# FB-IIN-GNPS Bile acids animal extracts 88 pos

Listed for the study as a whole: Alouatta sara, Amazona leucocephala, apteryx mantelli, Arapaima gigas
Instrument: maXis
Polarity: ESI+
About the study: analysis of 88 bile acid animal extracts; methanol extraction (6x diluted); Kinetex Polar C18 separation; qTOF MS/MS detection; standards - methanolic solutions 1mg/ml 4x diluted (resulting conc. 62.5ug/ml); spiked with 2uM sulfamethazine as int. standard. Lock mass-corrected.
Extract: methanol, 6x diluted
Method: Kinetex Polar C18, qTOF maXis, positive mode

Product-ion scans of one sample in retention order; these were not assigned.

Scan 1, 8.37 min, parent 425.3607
strong (>30%): 425.3589
medium (5-30%): 139.1478 177.1666 181.9998 324.3215 383.1120

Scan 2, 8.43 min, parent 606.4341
strong (>30%): 177.1287 322.1638
medium (5-30%): 131.0634 174.0886 178.1238 184.8934 207.1067 207.1335 209.1571 262.1428 263.1646 276.1570 304.1580 406.3212 434.2888 547.3945

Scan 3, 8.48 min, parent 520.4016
strong (>30%): 250.1436
medium (5-30%): 101.0699 104.0730 105.0733 137.0997 149.0969 177.0898 181.1283 188.0977 190.1210 191.1089 209.1148 227.0161 232.1299 239.0862 241.1598 251.1490 278.1392 296.1549 408.2774 459.3961 517.3920 520.3956

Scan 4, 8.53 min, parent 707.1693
strong (>30%): 707.1688
medium (5-30%): 184.0738 223.0638 224.0640 225.0581 299.0640 300.0592 301.0595 355.0717 356.0736 357.0723 358.0681 360.0296 361.0263 431.0875
weak (<5%): 149.0421 167.0577 227.0338 285.0096 286.0089 287.0055 303.0555 305.0222 342.0122 343.0111 359.0299 359.0681 362.0274 363.0231 371.1036 372.0944 373.0917 375.0731 376.0753 430.0934 432.0878

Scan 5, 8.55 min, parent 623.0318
strong (>30%): 477.9897 540.0056 558.0170 623.0321
medium (5-30%): 289.9431 331.9542 351.9610 353.9558 393.9702 413.9756 415.9713 455.9869 457.9830 475.9940 541.0096
weak (<5%): 287.9466 290.9303 291.9403 333.9501 478.9879 559.0162

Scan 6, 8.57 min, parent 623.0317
strong (>30%): 477.9892 540.0058 558.0186 623.0323
medium (5-30%): 289.9419 329.9579 331.9539 351.9604 393.9713 413.9775 415.9742 455.9886 457.9842 475.9930 541.0083
weak (<5%): 269.9362 287.9481 333.9485 353.9562 373.9642 391.9769 395.9661 478.9901 559.0217

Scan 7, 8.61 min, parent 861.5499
strong (>30%): 415.1746 416.1789 471.2383 472.2391 527.3017
medium (5-30%): 149.0608 163.1127 219.1724 267.1259 417.1769 473.2473 528.2987 529.3121 563.2274 564.2337 581.2371 582.2349 583.3598 619.2875 675.3458 731.4200 859.1850
weak (<5%): 107.0487 732.4067

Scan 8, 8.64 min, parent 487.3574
strong (>30%): 277.1233 278.1256
medium (5-30%): 259.1118 319.1688
weak (<5%): 197.0812 336.9258 487.3590

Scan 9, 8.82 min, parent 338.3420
strong (>30%): 95.0872 97.0636 100.0790 101.0768 102.0874 107.0934 109.1022 111.0801 114.0916 125.0996 125.1279 135.1125 142.1261 145.0739 170.1510 177.1651 185.1930 205.1958 213.2083 284.2917 320.3349 321.3207 338.3455

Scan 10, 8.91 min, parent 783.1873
strong (>30%): 781.1837 783.1890
medium (5-30%): 167.0536 184.0729 225.0447 301.0512 357.0727 359.0635 431.0803
weak (<5%): 124.0909 143.0887 227.0294 496.3240

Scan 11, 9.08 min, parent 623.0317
strong (>30%): 477.9894 540.0056 558.0161 623.0323
medium (5-30%): 289.9425 331.9536 351.9596 353.9558 393.9699 413.9756 415.9731 455.9871 457.9838 475.9933 541.0087 621.4456
weak (<5%): 125.9914 290.9279 291.9407 373.9637 395.9677

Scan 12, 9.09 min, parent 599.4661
strong (>30%): 411.3618
medium (5-30%): 119.0810 412.3634 413.3687
weak (<5%): 177.1099 596.5902
